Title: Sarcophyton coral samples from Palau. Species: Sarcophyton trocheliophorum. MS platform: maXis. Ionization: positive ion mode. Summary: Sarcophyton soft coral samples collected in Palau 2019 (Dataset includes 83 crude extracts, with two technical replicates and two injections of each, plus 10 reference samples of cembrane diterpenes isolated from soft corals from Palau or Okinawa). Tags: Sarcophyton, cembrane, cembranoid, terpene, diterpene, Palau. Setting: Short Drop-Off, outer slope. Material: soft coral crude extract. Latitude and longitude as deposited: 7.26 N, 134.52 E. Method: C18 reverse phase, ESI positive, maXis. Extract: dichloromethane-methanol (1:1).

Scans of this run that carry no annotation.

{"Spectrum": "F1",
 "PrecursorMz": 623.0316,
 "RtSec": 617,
 "ms2": {"331.9452": 117, "393.9648": 163, "413.9728": 132, "415.9659": 117, "455.9859": 140, "475.9893": 172, "477.9853": 304, "540.0048": 822, "558.0143": 234, "623.0327": 999}}

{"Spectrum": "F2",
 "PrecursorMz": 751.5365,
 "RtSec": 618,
 "ms2": {"239.2226": 13, "311.2463": 11, "313.2604": 18, "495.2919": 81, "496.2927": 24, "497.3044": 163, "498.3073": 35, "499.3160": 14, "749.5516": 38, "751.5359": 999}}

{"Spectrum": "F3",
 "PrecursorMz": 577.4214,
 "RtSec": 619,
 "ms2": {"163.0948": 48, "196.0777": 267, "321.1729": 171, "323.1870": 129, "324.1959": 43, "339.1795": 41, "574.4617": 40, "575.4236": 226, "575.4620": 210, "577.4240": 999}}

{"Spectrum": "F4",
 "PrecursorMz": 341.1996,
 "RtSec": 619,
 "ms2": {"81.0410": 53, "157.0774": 108, "161.0773": 53, "209.0632": 120, "339.1847": 200, "341.1998": 999}}

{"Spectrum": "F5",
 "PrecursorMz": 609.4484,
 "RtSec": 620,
 "ms2": {"181.0643": 14, "352.3910": 24, "353.2007": 234, "354.2049": 54, "355.2110": 13, "357.2340": 13, "606.4485": 15, "607.3765": 18, "607.4688": 50, "609.4488": 999}}

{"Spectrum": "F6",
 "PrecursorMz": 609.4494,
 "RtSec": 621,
 "ms2": {"121.0746": 11, "296.3199": 16, "352.3848": 22, "353.2000": 229, "354.2036": 54, "355.2134": 33, "549.4222": 27, "607.3832": 11, "607.4410": 23, "609.4501": 999}}

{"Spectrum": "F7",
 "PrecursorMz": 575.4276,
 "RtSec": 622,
 "ms2": {"191.0125": 23, "317.2328": 17, "351.1691": 48, "463.2986": 245, "464.3037": 84, "572.4371": 16, "572.5085": 24, "573.3818": 17, "573.4504": 49, "575.4285": 999}}

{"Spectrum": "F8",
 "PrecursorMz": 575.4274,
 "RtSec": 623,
 "ms2": {"321.1701": 49, "321.2295": 24, "323.1863": 27, "351.1688": 43, "463.2980": 234, "464.3045": 100, "572.5053": 58, "573.3951": 43, "573.4500": 116, "575.4272": 999}}

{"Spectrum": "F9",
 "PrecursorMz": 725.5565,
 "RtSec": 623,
 "ms2": {"419.2538": 14, "420.2510": 15, "469.3096": 337, "470.3116": 85, "471.3160": 16, "593.5142": 27, "685.4409": 37, "722.5447": 20, "723.5540": 20, "725.5565": 999}}

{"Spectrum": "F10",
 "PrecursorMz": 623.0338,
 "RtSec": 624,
 "ms2": {"351.9537": 85, "393.9638": 122, "413.9716": 106, "415.9657": 104, "455.9832": 179, "475.9885": 133, "477.9846": 254, "540.0046": 737, "558.0143": 215, "623.0329": 999}}

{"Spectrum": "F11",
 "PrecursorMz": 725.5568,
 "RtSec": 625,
 "ms2": {"337.2638": 35, "361.2585": 19, "469.3109": 462, "470.3152": 122, "593.5099": 53, "685.4390": 70, "686.4330": 22, "722.5371": 51, "723.5523": 26, "725.5565": 999}}

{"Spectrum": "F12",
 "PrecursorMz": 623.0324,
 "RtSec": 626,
 "ms2": {"367.2164": 110, "393.9639": 171, "415.9662": 119, "475.9904": 112, "477.9871": 289, "540.0034": 682, "558.0135": 174, "563.4422": 131, "621.4527": 115, "623.0308": 999}}

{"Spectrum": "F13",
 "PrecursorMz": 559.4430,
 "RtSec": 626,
 "ms2": {"203.0984": 174, "204.1044": 26, "284.2856": 17, "351.2419": 14, "362.2563": 30, "459.3514": 999, "460.3545": 319, "461.3594": 35, "538.5154": 25, "557.4516": 27}}

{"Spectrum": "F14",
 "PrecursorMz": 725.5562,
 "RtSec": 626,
 "ms2": {"337.2643": 26, "469.3098": 338, "470.3145": 98, "496.2679": 11, "593.5138": 22, "685.4364": 16, "722.5540": 31, "722.6309": 11, "723.5578": 29, "725.5562": 999}}

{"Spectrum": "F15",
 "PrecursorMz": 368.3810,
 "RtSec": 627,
 "ms2": {"123.0178": 34, "135.0614": 30, "147.0937": 22, "153.1070": 20, "266.9868": 20, "303.2580": 27, "366.3664": 19, "368.3813": 999}}

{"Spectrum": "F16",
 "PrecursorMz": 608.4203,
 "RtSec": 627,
 "ms2": {"296.3200": 46, "344.3488": 39, "352.1931": 45, "353.1995": 99, "355.2175": 76, "605.4644": 94, "605.5438": 74, "606.4552": 39, "606.5189": 51, "608.4203": 999}}

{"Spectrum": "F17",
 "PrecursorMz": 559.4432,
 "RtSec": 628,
 "ms2": {"203.0993": 213, "284.2828": 57, "285.2865": 55, "362.2597": 60, "459.3507": 999, "460.3539": 281, "538.5173": 75, "539.5226": 50, "557.4464": 45, "559.4417": 92}}

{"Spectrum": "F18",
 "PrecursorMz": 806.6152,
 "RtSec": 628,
 "ms2": {"184.0564": 7, "803.6036": 8, "806.6147": 999}}

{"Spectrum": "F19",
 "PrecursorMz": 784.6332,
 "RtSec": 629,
 "ms2": {"259.2287": 175, "276.2561": 999, "277.2592": 239, "294.2686": 145, "328.3107": 183, "424.3746": 171, "586.5536": 352, "587.5583": 148, "604.5648": 200, "766.6198": 116}}

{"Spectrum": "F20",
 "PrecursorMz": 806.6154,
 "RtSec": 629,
 "ms2": {"803.6091": 6, "806.6151": 999}}

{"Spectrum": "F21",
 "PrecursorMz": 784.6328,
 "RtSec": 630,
 "ms2": {"259.2296": 126, "276.2561": 999, "277.2591": 230, "294.2668": 101, "328.3116": 205, "424.3752": 155, "586.5528": 335, "587.5583": 127, "604.5657": 192, "766.6216": 121}}

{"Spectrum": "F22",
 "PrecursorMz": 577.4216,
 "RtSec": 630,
 "ms2": {"163.0531": 12, "210.0939": 8, "319.1905": 9, "321.1736": 18, "323.1827": 8, "325.2036": 31, "574.4635": 9, "574.5222": 8, "575.4248": 32, "577.4217": 999}}

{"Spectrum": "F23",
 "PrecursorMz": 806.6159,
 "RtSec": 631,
 "ms2": {"154.1048": 6, "184.0547": 9, "196.0547": 6, "499.3402": 7, "738.5548": 13, "739.5792": 20, "803.6133": 22, "804.5505": 6, "804.6022": 9, "806.6140": 999}}

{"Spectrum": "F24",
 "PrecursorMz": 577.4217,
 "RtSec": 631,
 "ms2": {"303.2234": 35, "309.1228": 25, "321.1900": 25, "323.1882": 46, "325.2038": 209, "574.4397": 50, "575.3171": 29, "575.4100": 71, "575.4578": 66, "577.4233": 999}}

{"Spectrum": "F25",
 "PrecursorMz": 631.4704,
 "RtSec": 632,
 "ms2": {"237.0967": 95, "269.1753": 131, "327.2195": 999, "328.2247": 221, "560.4991": 584, "561.5019": 232, "562.5024": 88, "628.5026": 195, "628.5392": 277, "629.4794": 262}}

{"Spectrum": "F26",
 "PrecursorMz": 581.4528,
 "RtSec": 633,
 "ms2": {"323.1862": 44, "325.2040": 219, "326.2123": 40, "327.1817": 70, "327.2182": 59, "578.4258": 74, "578.5917": 24, "579.3470": 44, "579.4347": 160, "581.4524": 999}}

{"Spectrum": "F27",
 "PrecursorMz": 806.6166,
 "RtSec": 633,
 "ms2": {"128.1202": 29, "184.0541": 31, "641.5214": 35, "738.5770": 29, "803.5502": 27, "803.6046": 55, "804.2213": 30, "804.6125": 49, "804.6857": 30, "806.6144": 999}}

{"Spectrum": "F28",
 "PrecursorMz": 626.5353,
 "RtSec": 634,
 "ms2": {"84.9998": 151, "560.4991": 999, "561.5024": 310, "565.4588": 104, "623.0330": 317, "623.4641": 298, "624.0325": 107, "624.4622": 156, "624.5138": 197, "626.5372": 629}}

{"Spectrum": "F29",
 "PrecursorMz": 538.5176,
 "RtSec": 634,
 "ms2": {"252.2546": 127, "253.2579": 20, "256.2492": 18, "264.2556": 999, "265.2583": 221, "266.2637": 21, "282.2676": 144, "283.2707": 35, "520.5083": 21, "536.6133": 19}}

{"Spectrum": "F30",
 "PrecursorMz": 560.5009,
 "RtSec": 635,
 "ms2": {"95.0599": 21, "121.0781": 20, "123.0582": 20, "302.2756": 19, "303.2758": 20, "459.3557": 20, "557.4498": 49, "558.4523": 55, "558.5295": 49, "560.5011": 999}}

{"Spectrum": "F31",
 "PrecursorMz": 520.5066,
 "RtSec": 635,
 "ms2": {"179.0505": 33, "252.2534": 160, "262.2367": 31, "264.2554": 999, "265.2579": 246, "268.1940": 90, "282.2672": 191, "283.2724": 75, "517.3381": 58, "518.4669": 35}}

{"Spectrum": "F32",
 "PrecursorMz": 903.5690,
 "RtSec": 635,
 "ms2": {"537.2469": 112, "538.2540": 259, "565.2444": 196, "566.2480": 99, "607.2557": 165, "625.2656": 882, "626.2692": 314, "885.5599": 251, "886.5572": 138, "903.5692": 999}}

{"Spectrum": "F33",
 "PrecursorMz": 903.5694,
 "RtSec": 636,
 "ms2": {"537.2474": 202, "538.2544": 411, "565.2440": 344, "566.2499": 172, "607.2560": 238, "625.2649": 999, "626.2718": 408, "885.5571": 311, "886.5589": 204, "903.5679": 848}}

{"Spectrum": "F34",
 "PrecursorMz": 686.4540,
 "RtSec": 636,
 "ms2": {"383.2461": 69, "399.2439": 316, "400.2477": 117, "416.2517": 71, "430.2043": 356, "431.2067": 123, "432.2043": 144, "683.4879": 328, "684.4920": 174, "686.4529": 999}}

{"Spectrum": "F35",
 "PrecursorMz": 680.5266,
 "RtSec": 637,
 "ms2": {"360.2801": 120, "362.2975": 81, "383.2522": 45, "399.2475": 130, "424.2802": 310, "425.2838": 79, "616.5303": 301, "617.5270": 134, "678.5096": 58, "680.5273": 999}}

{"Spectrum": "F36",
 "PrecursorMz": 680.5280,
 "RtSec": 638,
 "ms2": {"360.2784": 147, "361.2867": 54, "399.2466": 77, "424.2805": 372, "425.2877": 112, "616.5284": 425, "617.5303": 170, "677.5407": 72, "678.5046": 68, "680.5281": 999}}

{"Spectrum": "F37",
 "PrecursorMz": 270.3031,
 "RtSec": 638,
 "ms2": {"93.0416": 25, "119.0614": 36, "121.0746": 41, "173.1119": 34, "175.1287": 38, "186.2030": 289, "187.2058": 32, "226.2375": 153, "227.2397": 35, "270.3023": 999}}

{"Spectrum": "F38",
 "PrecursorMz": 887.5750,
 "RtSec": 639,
 "ms2": {"531.2361": 141, "549.2505": 131, "559.2333": 108, "591.2597": 819, "592.2616": 411, "608.2635": 263, "609.2705": 999, "610.2723": 336, "611.2776": 140, "887.5732": 554}}

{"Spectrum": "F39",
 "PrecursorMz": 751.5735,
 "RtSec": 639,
 "ms2": {"184.0558": 10, "469.3109": 25, "683.5319": 6, "747.6362": 8, "748.5997": 12, "748.6393": 21, "749.4843": 11, "749.5749": 13, "749.6411": 13, "751.5728": 999}}

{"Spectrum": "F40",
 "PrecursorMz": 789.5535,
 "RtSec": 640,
 "ms2": {"279.0754": 75, "297.0868": 97, "617.3984": 47, "677.4223": 38, "729.5340": 127, "786.0586": 35, "786.5957": 127, "787.5793": 96, "787.6119": 93, "789.5526": 999}}

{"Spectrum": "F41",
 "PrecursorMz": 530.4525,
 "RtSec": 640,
 "ms2": {"90.9478": 49, "158.9432": 89, "274.2020": 703, "275.2050": 163, "276.2131": 64, "283.2494": 54, "339.1550": 43, "527.4037": 151, "528.3943": 42, "530.4504": 999}}

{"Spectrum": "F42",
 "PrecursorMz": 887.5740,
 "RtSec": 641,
 "ms2": {"531.2396": 165, "549.2451": 99, "591.2603": 999, "592.2649": 410, "593.2662": 97, "608.2642": 168, "609.2702": 509, "610.2740": 233, "869.5583": 90, "887.5758": 260}}

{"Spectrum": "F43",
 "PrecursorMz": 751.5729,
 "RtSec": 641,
 "ms2": {"469.3085": 32, "597.4455": 19, "685.5335": 9, "709.5302": 7, "748.5516": 7, "748.6356": 24, "749.5239": 14, "749.5788": 13, "749.6343": 10, "751.5728": 999}}

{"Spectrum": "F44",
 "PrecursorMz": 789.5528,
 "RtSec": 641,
 "ms2": {"279.0762": 144, "280.0814": 35, "297.0846": 71, "617.4084": 46, "677.4197": 40, "729.5369": 104, "730.5409": 48, "786.5892": 132, "787.5949": 104, "789.5541": 999}}

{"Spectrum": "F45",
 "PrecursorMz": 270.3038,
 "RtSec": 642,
 "ms2": {"114.1007": 24, "143.0648": 23, "184.1879": 50, "186.2024": 343, "187.2029": 29, "204.0429": 22, "226.2380": 153, "227.2402": 28, "268.2505": 34, "270.3033": 999}}

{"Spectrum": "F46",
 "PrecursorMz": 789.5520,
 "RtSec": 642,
 "ms2": {"261.0630": 32, "279.0742": 212, "297.0857": 69, "617.4033": 50, "677.4218": 50, "729.5298": 108, "730.5356": 50, "786.5871": 142, "787.5949": 82, "789.5533": 999}}

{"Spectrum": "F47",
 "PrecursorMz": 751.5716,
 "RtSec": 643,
 "ms2": {"361.2615": 20, "597.4468": 52, "598.4485": 26, "685.5405": 27, "691.5018": 23, "748.6357": 55, "749.5157": 23, "749.5667": 46, "749.6257": 38, "751.5718": 999}}

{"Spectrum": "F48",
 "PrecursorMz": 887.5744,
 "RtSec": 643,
 "ms2": {"549.2456": 96, "591.2594": 999, "592.2650": 441, "608.2623": 185, "609.2703": 576, "610.2719": 197, "869.5631": 161, "884.6292": 151, "885.6349": 141, "887.5743": 325}}

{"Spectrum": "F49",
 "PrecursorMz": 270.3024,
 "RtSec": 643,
 "ms2": {"97.0736": 43, "107.0626": 27, "114.1013": 24, "147.0714": 23, "186.2023": 353, "188.2107": 25, "226.2379": 123, "227.2370": 22, "270.3019": 999}}

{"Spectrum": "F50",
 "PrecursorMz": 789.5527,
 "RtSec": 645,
 "ms2": {"233.0656": 69, "279.0740": 226, "297.0854": 214, "677.4288": 60, "729.5303": 119, "730.5336": 62, "786.5767": 79, "786.6248": 55, "787.5939": 82, "789.5524": 999}}

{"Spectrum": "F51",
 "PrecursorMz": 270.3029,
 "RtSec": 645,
 "ms2": {"102.1015": 42, "109.0785": 21, "111.0950": 24, "145.0774": 21, "184.1853": 31, "186.2027": 195, "226.2371": 86, "227.2436": 33, "254.2352": 32, "270.3037": 999}}

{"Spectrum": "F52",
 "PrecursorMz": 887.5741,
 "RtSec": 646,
 "ms2": {"531.2379": 110, "559.2352": 83, "591.2598": 999, "592.2623": 419, "608.2629": 158, "609.2708": 496, "610.2753": 173, "869.5623": 115, "885.5577": 112, "887.5715": 279}}

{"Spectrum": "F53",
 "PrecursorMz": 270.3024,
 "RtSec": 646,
 "ms2": {"97.0760": 35, "102.1033": 25, "131.0625": 25, "184.1850": 48, "186.2036": 327, "187.2097": 54, "226.2364": 164, "228.0924": 31, "254.2474": 32, "270.3031": 999}}

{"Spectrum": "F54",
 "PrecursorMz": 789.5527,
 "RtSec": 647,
 "ms2": {"233.0667": 53, "279.0735": 289, "280.0741": 49, "297.0839": 235, "298.0860": 48, "729.5364": 116, "786.5880": 103, "786.6322": 63, "787.6262": 168, "789.5540": 999}}

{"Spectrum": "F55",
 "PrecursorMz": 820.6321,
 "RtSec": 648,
 "ms2": {"635.5536": 6, "753.5484": 9, "759.5312": 17, "817.6043": 8, "818.6081": 16, "820.6312": 999}}

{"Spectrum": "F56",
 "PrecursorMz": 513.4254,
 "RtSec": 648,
 "ms2": {"123.0930": 16, "256.2497": 112, "282.2665": 31, "283.2531": 92, "284.2504": 50, "356.3792": 76, "510.5942": 40, "511.2210": 23, "511.2857": 18, "513.4261": 999}}

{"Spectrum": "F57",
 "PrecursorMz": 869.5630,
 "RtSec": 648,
 "ms2": {"533.2547": 35, "544.2390": 9, "591.2596": 501, "592.2618": 189, "593.2690": 82, "594.2731": 17, "866.6489": 11, "866.7293": 9, "867.6819": 34, "869.5627": 999}}

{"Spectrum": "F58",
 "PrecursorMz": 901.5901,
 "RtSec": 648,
 "ms2": {"531.2363": 108, "563.2601": 128, "591.2598": 999, "592.2610": 501, "593.2712": 112, "623.2866": 287, "624.2869": 116, "869.5616": 176, "898.5909": 112, "901.5878": 339}}

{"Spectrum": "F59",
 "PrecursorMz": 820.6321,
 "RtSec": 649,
 "ms2": {"184.0552": 9, "348.1409": 7, "496.3204": 8, "753.5741": 7, "759.5311": 20, "760.5308": 11, "817.6162": 11, "817.6614": 14, "818.6147": 19, "820.6316": 999}}

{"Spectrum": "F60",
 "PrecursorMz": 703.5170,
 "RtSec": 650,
 "ms2": {"286.1319": 12, "322.1577": 15, "434.2817": 12, "479.2588": 33, "591.3869": 155, "592.3919": 69, "593.3964": 11, "700.5570": 13, "701.5325": 23, "703.5156": 999}}

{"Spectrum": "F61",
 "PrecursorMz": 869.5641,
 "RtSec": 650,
 "ms2": {"533.2571": 217, "534.2581": 73, "591.2610": 624, "592.2638": 469, "593.2751": 606, "594.2784": 178, "595.2828": 30, "866.6912": 25, "867.6988": 30, "869.5624": 999}}

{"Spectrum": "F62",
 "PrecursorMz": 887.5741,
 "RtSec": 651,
 "ms2": {"531.2375": 135, "549.2488": 86, "559.2331": 90, "591.2601": 999, "592.2637": 419, "608.2637": 128, "609.2704": 467, "610.2734": 187, "869.5623": 109, "887.5738": 216}}

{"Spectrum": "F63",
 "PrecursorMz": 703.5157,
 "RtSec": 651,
 "ms2": {"322.1531": 12, "350.1481": 11, "479.2636": 24, "480.2605": 13, "591.3877": 162, "592.3917": 63, "593.4050": 12, "700.5372": 10, "701.5419": 28, "703.5132": 999}}

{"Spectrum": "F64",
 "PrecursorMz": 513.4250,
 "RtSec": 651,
 "ms2": {"121.0425": 33, "256.2509": 126, "269.1231": 45, "283.2523": 62, "295.1422": 35, "311.2876": 32, "356.3782": 69, "357.3847": 70, "511.2675": 54, "513.4256": 999}}

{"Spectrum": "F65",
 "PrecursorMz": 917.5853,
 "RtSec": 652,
 "ms2": {"551.2667": 999, "552.2678": 478, "553.2684": 138, "607.2666": 58, "638.2751": 80, "639.2850": 410, "640.2842": 287, "641.2733": 76, "830.5662": 84, "917.5853": 484}}

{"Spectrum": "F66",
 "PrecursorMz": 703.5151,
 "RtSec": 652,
 "ms2": {"255.1961": 13, "322.1512": 12, "416.2538": 25, "479.2609": 32, "480.2563": 11, "591.3870": 133, "592.3895": 58, "701.5213": 38, "701.5708": 60, "703.5140": 999}}

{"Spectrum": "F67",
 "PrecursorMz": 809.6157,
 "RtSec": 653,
 "ms2": {"161.1079": 8, "184.0543": 11, "237.0952": 13, "527.3510": 13, "583.2454": 7, "670.5443": 11, "806.6155": 8, "807.5905": 13, "807.6489": 12, "809.6146": 999}}

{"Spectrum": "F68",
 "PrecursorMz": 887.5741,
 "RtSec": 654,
 "ms2": {"531.2383": 109, "559.2328": 88, "591.2604": 999, "592.2629": 393, "593.2660": 82, "608.2626": 126, "609.2703": 463, "610.2747": 196, "869.5610": 96, "887.5729": 254}}

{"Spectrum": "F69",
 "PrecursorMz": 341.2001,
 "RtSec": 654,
 "ms2": {"124.0628": 52, "133.0784": 61, "149.0743": 61, "209.0674": 59, "223.0774": 95, "235.1173": 54, "253.1148": 52, "339.1722": 126, "341.2004": 999}}

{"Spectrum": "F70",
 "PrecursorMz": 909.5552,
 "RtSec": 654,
 "ms2": {"537.2260": 248, "538.2233": 110, "555.2343": 187, "581.2147": 113, "587.2589": 87, "613.2441": 140, "631.2534": 999, "632.2580": 369, "633.2592": 97, "909.5574": 809}}

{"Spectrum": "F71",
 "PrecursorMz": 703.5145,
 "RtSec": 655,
 "ms2": {"353.2580": 78, "416.2539": 999, "417.2578": 402, "418.2463": 106, "591.3893": 112, "592.3929": 83, "700.5523": 88, "701.5327": 203, "701.5691": 324, "703.5147": 951}}

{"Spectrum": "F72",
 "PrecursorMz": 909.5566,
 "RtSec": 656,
 "ms2": {"537.2227": 274, "555.2325": 241, "556.2375": 130, "581.2130": 149, "587.2614": 191, "613.2468": 186, "614.2455": 117, "631.2543": 999, "632.2557": 520, "909.5565": 909}}

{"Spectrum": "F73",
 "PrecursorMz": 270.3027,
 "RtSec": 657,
 "ms2": {"102.1047": 20, "184.1872": 35, "186.2039": 269, "187.2061": 32, "226.2366": 105, "254.2324": 31, "268.2502": 53, "270.3038": 999}}

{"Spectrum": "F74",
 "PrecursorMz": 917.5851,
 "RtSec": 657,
 "ms2": {"552.2716": 124, "565.2426": 122, "579.2604": 419, "580.2654": 147, "607.2572": 301, "639.2818": 785, "640.2859": 337, "885.5588": 429, "886.5605": 301, "917.5836": 999}}

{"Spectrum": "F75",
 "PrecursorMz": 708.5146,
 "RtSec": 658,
 "ms2": {"439.1996": 147, "495.2628": 820, "496.2661": 288, "551.3278": 990, "552.3307": 314, "607.3915": 999, "608.3940": 402, "609.3963": 72, "663.4545": 777, "664.4600": 378}}

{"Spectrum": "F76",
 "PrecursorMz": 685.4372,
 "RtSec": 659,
 "ms2": {"685.4371": 999}}

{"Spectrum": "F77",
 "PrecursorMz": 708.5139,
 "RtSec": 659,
 "ms2": {"439.1974": 153, "495.2619": 795, "496.2660": 220, "551.3268": 999, "552.3308": 384, "607.3903": 974, "608.3940": 381, "663.4540": 733, "664.4576": 357, "665.4609": 94}}

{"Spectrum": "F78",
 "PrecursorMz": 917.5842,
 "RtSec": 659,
 "ms2": {"552.2728": 182, "565.2413": 161, "579.2582": 496, "580.2653": 236, "607.2545": 360, "639.2808": 865, "640.2847": 302, "885.5551": 466, "886.5607": 276, "917.5829": 999}}

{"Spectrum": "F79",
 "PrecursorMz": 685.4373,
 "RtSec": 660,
 "ms2": {"685.4374": 999}}

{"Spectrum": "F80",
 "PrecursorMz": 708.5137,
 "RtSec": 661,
 "ms2": {"439.1990": 139, "495.2632": 811, "496.2663": 259, "551.3267": 999, "552.3303": 393, "607.3908": 970, "608.3945": 415, "663.4542": 783, "664.4580": 363, "665.4600": 83}}

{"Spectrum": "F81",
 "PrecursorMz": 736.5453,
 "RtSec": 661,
 "ms2": {"74.0660": 999, "75.0705": 143, "121.0796": 59, "495.2695": 83, "607.3959": 68, "608.3947": 62, "663.4589": 59, "669.5430": 969, "670.5409": 353, "723.5547": 62}}

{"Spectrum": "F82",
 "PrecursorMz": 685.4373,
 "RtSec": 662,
 "ms2": {"685.4371": 999}}

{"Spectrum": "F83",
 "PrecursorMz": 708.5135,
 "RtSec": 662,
 "ms2": {"439.1985": 185, "495.2624": 886, "496.2668": 310, "551.3273": 999, "552.3299": 397, "607.3906": 883, "608.3945": 388, "663.4540": 688, "664.4582": 307, "665.4595": 95}}

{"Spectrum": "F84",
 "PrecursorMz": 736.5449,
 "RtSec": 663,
 "ms2": {"74.0656": 367, "149.0749": 74, "158.9459": 73, "600.5477": 72, "665.5208": 65, "669.5438": 999, "670.5427": 410, "733.5899": 81, "734.5381": 62, "734.5980": 82}}

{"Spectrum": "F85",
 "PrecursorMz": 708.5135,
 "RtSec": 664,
 "ms2": {"439.1977": 145, "495.2632": 745, "496.2665": 225, "551.3270": 999, "552.3322": 322, "607.3908": 853, "608.3953": 357, "609.3976": 95, "663.4543": 646, "664.4587": 377}}

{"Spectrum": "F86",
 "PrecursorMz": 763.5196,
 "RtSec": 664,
 "ms2": {"101.0445": 999, "102.1022": 181, "158.9440": 36, "196.0786": 142, "377.2234": 57, "378.2227": 37, "559.5158": 56, "760.6418": 574, "761.6489": 401, "763.5118": 49}}

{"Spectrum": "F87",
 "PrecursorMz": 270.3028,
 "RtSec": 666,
 "ms2": {"86.0319": 17, "102.1009": 24, "115.9150": 17, "157.1571": 19, "158.1700": 26, "184.1872": 51, "186.2043": 347, "187.2079": 40, "226.2364": 146, "270.3021": 999}}

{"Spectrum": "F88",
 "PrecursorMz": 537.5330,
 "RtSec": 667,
 "ms2": {"264.2574": 15, "281.2818": 169, "282.2666": 999, "283.2694": 164, "284.2715": 18, "299.2938": 207, "300.2990": 42, "535.5121": 11, "537.5296": 16}}

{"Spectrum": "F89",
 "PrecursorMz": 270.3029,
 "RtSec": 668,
 "ms2": {"83.0580": 25, "100.0915": 24, "102.1049": 19, "186.2027": 234, "187.2041": 36, "226.2352": 113, "227.2406": 23, "254.2363": 20, "268.2477": 26, "270.3023": 999}}

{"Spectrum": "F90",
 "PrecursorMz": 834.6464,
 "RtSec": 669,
 "ms2": {"831.1208": 7, "834.6469": 999}}

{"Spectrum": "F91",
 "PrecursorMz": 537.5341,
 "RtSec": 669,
 "ms2": {"254.2380": 21, "264.2538": 49, "281.2844": 117, "282.2666": 999, "283.2720": 175, "284.2752": 27, "299.2945": 223, "300.3007": 71, "310.2989": 23, "537.5366": 22}}

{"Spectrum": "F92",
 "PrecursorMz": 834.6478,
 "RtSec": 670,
 "ms2": {"834.6473": 999}}

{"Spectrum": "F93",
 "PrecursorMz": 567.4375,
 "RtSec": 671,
 "ms2": {"282.2711": 71, "310.3013": 55, "311.1858": 162, "312.1889": 54, "507.4175": 86, "564.6032": 79, "564.6453": 94, "565.4598": 398, "565.6132": 78, "567.4372": 999}}

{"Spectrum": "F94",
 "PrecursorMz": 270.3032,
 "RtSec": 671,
 "ms2": {"83.0566": 24, "102.1013": 52, "112.0872": 23, "123.0932": 26, "142.1360": 21, "184.1908": 61, "186.2038": 359, "226.2382": 171, "268.2516": 41, "270.3029": 999}}

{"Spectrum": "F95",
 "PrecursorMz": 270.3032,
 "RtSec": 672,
 "ms2": {"85.0711": 18, "102.1002": 32, "135.0573": 19, "184.1872": 27, "186.2034": 343, "187.2044": 50, "226.2407": 91, "227.2417": 23, "268.2516": 30, "270.3035": 999}}

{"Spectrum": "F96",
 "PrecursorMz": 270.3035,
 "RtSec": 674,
 "ms2": {"102.1012": 46, "131.0384": 21, "135.0953": 27, "186.2030": 330, "187.2057": 46, "204.0414": 27, "226.2378": 161, "254.2323": 36, "268.2522": 34, "270.3030": 999}}

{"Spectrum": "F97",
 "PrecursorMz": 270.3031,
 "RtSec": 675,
 "ms2": {"102.1032": 35, "105.0428": 31, "107.0586": 32, "186.2036": 324, "187.2066": 33, "226.2379": 114, "227.2411": 44, "230.1232": 33, "254.2410": 28, "270.3036": 999}}

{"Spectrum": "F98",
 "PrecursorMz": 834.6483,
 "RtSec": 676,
 "ms2": {"226.9378": 33, "557.2484": 23, "565.4521": 45, "566.4625": 23, "831.1107": 62, "831.6016": 61, "831.7460": 19, "832.1111": 30, "832.5959": 38, "834.6503": 999}}

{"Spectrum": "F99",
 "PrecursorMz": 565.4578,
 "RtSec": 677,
 "ms2": {"135.0932": 18, "149.1101": 17, "252.2539": 27, "264.2559": 123, "265.2579": 35, "282.2667": 49, "307.1912": 15, "309.2079": 31, "563.4406": 148, "565.4565": 999}}

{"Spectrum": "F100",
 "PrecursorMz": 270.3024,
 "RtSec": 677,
 "ms2": {"83.0552": 25, "100.0831": 22, "102.1020": 24, "142.1365": 22, "173.1111": 22, "186.2035": 296, "204.0439": 25, "226.2372": 69, "254.2289": 21, "270.3029": 999}}

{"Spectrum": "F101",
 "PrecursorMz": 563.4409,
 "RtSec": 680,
 "ms2": {"264.2569": 38, "267.2552": 34, "282.2646": 50, "307.1936": 81, "309.2028": 27, "310.2972": 38, "560.5187": 410, "561.3920": 66, "561.5252": 83, "563.4429": 999}}

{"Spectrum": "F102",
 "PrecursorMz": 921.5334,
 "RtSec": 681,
 "ms2": {"625.2200": 999, "626.2239": 438, "627.2202": 417, "642.2249": 116, "643.2314": 460, "644.2324": 196, "645.2344": 181, "903.5226": 166, "904.5320": 107, "921.5321": 154}}

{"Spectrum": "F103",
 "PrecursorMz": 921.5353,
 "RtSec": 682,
 "ms2": {"625.2214": 999, "626.2242": 414, "627.2195": 370, "628.2171": 129, "642.2243": 101, "643.2314": 401, "644.2349": 183, "645.2296": 145, "903.5211": 123, "921.5348": 117}}

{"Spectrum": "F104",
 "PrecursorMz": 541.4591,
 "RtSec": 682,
 "ms2": {"95.0561": 30, "251.1147": 36, "264.2465": 30, "277.1657": 36, "282.2645": 60, "283.2707": 59, "538.5843": 39, "539.2726": 45, "539.3196": 30, "541.4580": 999}}

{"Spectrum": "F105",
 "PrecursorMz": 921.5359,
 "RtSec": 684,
 "ms2": {"622.2706": 78, "625.2208": 999, "626.2223": 364, "627.2221": 361, "628.2197": 101, "642.2229": 78, "643.2309": 325, "644.2352": 164, "645.2330": 142, "903.5224": 90}}

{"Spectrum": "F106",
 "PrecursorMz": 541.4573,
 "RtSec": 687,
 "ms2": {"163.0532": 29, "181.0666": 21, "265.2549": 23, "282.2655": 68, "283.2688": 33, "311.2846": 40, "538.3038": 21, "538.6175": 38, "539.2599": 38, "541.4557": 999}}

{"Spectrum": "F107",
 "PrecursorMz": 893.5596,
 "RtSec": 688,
 "ms2": {"538.2278": 21, "539.2397": 999, "540.2421": 357, "541.2474": 84, "542.2433": 20, "583.2322": 20, "614.2507": 19, "615.2562": 159, "616.2599": 65, "893.5598": 274}}

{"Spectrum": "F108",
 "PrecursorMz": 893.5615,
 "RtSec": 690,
 "ms2": {"539.2414": 999, "540.2446": 369, "541.2458": 60, "583.2272": 33, "584.2289": 21, "614.2599": 37, "615.2564": 234, "616.2612": 76, "617.2601": 22, "893.5584": 254}}

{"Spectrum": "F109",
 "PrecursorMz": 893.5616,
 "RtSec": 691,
 "ms2": {"539.2393": 999, "540.2426": 365, "541.2418": 74, "570.2520": 25, "583.2328": 25, "614.2494": 30, "615.2600": 173, "616.2665": 66, "617.2614": 24, "893.5600": 211}}

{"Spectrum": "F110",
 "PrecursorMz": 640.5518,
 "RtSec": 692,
 "ms2": {"84.9999": 92, "117.0280": 51, "151.1265": 53, "283.2499": 45, "297.1973": 147, "298.1965": 97, "356.2726": 57, "637.5310": 79, "638.5360": 289, "640.5500": 999}}

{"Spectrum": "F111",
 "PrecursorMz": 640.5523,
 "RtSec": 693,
 "ms2": {"85.0007": 212, "99.0181": 69, "144.0797": 130, "151.1240": 62, "195.1562": 89, "261.0984": 112, "295.1814": 72, "297.1941": 211, "638.5327": 432, "640.5513": 999}}

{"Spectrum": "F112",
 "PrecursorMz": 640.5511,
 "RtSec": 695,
 "ms2": {"84.9983": 165, "144.0775": 53, "195.1544": 66, "209.0573": 49, "261.0954": 78, "285.2638": 54, "297.1961": 206, "638.4556": 68, "638.5353": 429, "640.5497": 999}}

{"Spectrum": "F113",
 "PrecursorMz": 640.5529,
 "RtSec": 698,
 "ms2": {"84.9989": 118, "95.0582": 74, "123.0950": 60, "295.1823": 46, "297.1944": 258, "298.2020": 68, "356.2718": 37, "637.3457": 33, "638.5330": 357, "640.5518": 999}}

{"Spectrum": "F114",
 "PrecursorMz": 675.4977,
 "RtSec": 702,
 "ms2": {"293.1257": 999, "294.1294": 141, "357.1941": 41, "383.3681": 30, "614.5369": 30, "615.5409": 29, "617.4738": 32, "672.5118": 53, "673.5486": 58, "675.4977": 828}}

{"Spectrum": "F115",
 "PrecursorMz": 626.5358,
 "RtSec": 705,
 "ms2": {"84.9999": 121, "99.0173": 379, "144.0808": 75, "300.3138": 91, "356.3445": 128, "357.1981": 119, "559.1357": 102, "623.0386": 323, "624.0337": 174, "626.5338": 999}}

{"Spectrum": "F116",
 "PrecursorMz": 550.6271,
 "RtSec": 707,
 "ms2": {"123.0149": 24, "255.1040": 20, "296.3217": 84, "297.2969": 21, "298.3365": 27, "324.3527": 23, "547.3784": 21, "547.4291": 25, "548.5336": 30, "550.6260": 999}}

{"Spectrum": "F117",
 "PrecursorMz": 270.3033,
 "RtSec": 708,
 "ms2": {"83.0567": 81, "97.0714": 21, "102.1009": 48, "158.1656": 24, "186.2034": 276, "187.2030": 31, "226.2379": 168, "230.1281": 24, "268.2477": 31, "270.3038": 999}}

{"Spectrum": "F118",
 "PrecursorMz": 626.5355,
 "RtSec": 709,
 "ms2": {"84.9990": 117, "99.0171": 360, "311.2171": 111, "606.6226": 124, "623.0292": 333, "623.3723": 112, "624.0397": 93, "624.5252": 135, "624.5850": 63, "626.5366": 999}}
